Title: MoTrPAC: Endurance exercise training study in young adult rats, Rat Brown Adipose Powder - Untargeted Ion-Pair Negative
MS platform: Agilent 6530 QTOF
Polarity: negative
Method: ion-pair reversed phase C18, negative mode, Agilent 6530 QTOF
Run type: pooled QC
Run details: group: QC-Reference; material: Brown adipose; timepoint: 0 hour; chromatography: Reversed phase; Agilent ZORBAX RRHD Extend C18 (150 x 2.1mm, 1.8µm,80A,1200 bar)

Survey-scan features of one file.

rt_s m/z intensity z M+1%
813 871.056 2.6e3 - -
813 464.302 2.5e3 - -
813 818.058 2.4e3 - -
813 458.998 2.4e3 - -
813 854.055 2.4e3 - -
813 534.015 2.3e3 - -
813 161.914 2.1e3 - -
813 919.051 1.9e3 - -
813 911.035 1.9e3 - -
814 739.040 5.8e3 1 56
814 707.036 5.8e3 - -
814 655.026 5.6e3 - -
814 721.040 5.1e3 - -
814 779.045 5.0e3 - -
814 775.041 4.6e3 - -
814 795.043 4.4e3 - -
814 547.016 3.9e3 - -
814 658.039 3.7e3 - -
814 598.032 3.6e3 - -
814 630.031 3.5e3 - -
814 746.045 3.3e3 - -
814 668.033 3.2e3 - -
814 650.026 3.2e3 - -
814 527.298 2.8e3 - -
814 416.276 2.7e3 - -
814 808.048 2.3e3 - -
814 844.060 2.2e3 - -
814 406.996 2.2e3 - -
814 416.996 1.9e3 - -
815 687.032 5.7e3 - -
815 749.044 4.9e3 1 56
815 761.049 4.5e3 1 65
815 781.045 4.3e3 - -
815 676.041 3.8e3 - -
815 570.018 2.9e3 - -
815 620.038 2.6e3 - -
815 578.025 2.4e3 - -
815 877.058 2.2e3 - -
815 436.995 2.2e3 - -
815 830.060 2.1e3 - -
